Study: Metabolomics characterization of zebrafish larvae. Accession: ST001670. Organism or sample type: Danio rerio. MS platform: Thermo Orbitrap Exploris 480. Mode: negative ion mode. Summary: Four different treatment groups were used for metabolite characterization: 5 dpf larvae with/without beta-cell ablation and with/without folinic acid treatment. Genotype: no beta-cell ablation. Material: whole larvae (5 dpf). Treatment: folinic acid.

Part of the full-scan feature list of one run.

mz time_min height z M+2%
145.973 1.69 9.5e4 - -
280.125 1.69 7.7e4 - -
284.522 1.69 7.5e4 2 -
210.932 1.69 6.5e4 - -
165.023 1.73 1.4e5 - -
298.943 1.74 1.9e5 - -
149.995 1.74 9.5e4 - -
463.050 1.75 3.3e5 - -
332.174 1.75 2.0e5 - -
214.852 1.75 1.9e5 - -
453.066 1.75 1.3e5 - -
234.820 1.75 1.2e5 - -
301.628 1.75 9.8e4 - -
153.869 1.75 7.5e4 - -
440.070 1.77 6.4e5 1 -
426.055 1.78 4.0e5 - -
80.002 1.78 1.4e5 - -
140.986 1.79 4.7e5 - -
210.064 1.79 3.7e5 - -
135.042 1.79 1.2e5 - -
226.178 1.79 1.0e5 - -
216.971 1.79 1.0e5 - -
489.277 1.80 2.0e5 - -
148.953 1.80 1.4e5 - -
196.049 1.83 6.5e5 - -
197.021 1.83 4.7e5 - -
279.163 1.83 4.3e5 - -
243.567 1.83 2.6e5 - -
255.088 1.84 6.2e5 2 -
381.231 1.84 5.0e5 - -
591.339 1.84 4.1e5 1 -
183.013 1.84 3.8e5 - -
577.324 1.84 3.5e5 - -
345.150 1.84 2.8e5 - -
301.112 1.84 2.4e5 - -
215.038 1.84 2.2e5 - -
204.086 1.84 2.0e5 - -
250.959 1.84 1.9e5 - -
266.588 1.84 1.7e5 - -
81.296 1.84 1.7e5 - -
147.019 1.84 1.5e5 - -
79.958 1.84 1.2e5 - -
397.227 1.85 6.3e5 - -
249.078 1.85 5.5e5 - -
609.329 1.85 5.4e5 - -
77.793 1.85 3.2e5 - -
425.110 1.85 3.2e5 - -
367.034 1.85 3.2e5 - -
245.049 1.85 2.9e5 - -
411.094 1.85 2.9e5 - -
209.085 1.85 2.3e5 - -
305.024 1.85 2.2e5 - -
353.214 1.85 2.0e5 - -
349.242 1.85 2.0e5 - -
189.041 1.86 5.4e5 - -
316.040 1.86 4.4e5 - -
179.883 1.86 2.8e5 - -
168.989 1.86 2.3e5 - -
393.172 1.86 2.2e5 - -
485.282 1.86 1.7e5 - -
337.185 1.86 1.3e5 - -
77.792 1.86 1.2e5 - -
283.110 1.87 5.4e5 - -
295.137 1.87 3.3e5 - -
172.991 1.87 3.0e5 - -
242.070 1.87 1.7e5 - -
311.132 1.89 5.3e5 1 -
307.159 1.89 4.5e5 - -
366.042 1.89 3.6e5 - -
269.122 1.89 3.2e5 - -
481.299 1.89 2.4e5 - -
483.151 1.89 2.2e5 - -
497.293 1.89 1.7e5 - -
292.029 1.90 6.1e5 - -
355.195 1.90 5.5e5 - -
841.528 1.90 5.0e5 1 -
512.331 1.90 3.3e5 - -
247.072 1.90 2.6e5 - -
307.039 1.90 2.4e5 - -
441.253 1.90 2.2e5 - -
277.184 1.90 1.8e5 - -
425.258 1.90 1.7e5 - -
234.064 1.91 6.3e5 - -
499.310 1.91 5.6e5 1 -
236.096 1.91 4.8e5 - -
410.238 1.91 4.3e5 1 -
374.237 1.91 4.3e5 - -
180.879 1.91 4.2e5 - -
511.274 1.91 4.0e5 1 -
416.284 1.91 3.5e5 - -
436.252 1.91 2.6e5 - -
406.206 1.91 2.1e5 - -
203.002 1.91 2.0e5 - -
404.284 1.91 1.9e5 - -
266.024 1.91 1.7e5 - -
211.054 1.91 1.7e5 - -
437.256 1.91 1.5e5 - -
402.268 1.91 1.5e5 - -
432.221 1.91 1.3e5 - -
321.221 1.91 1.3e5 - -
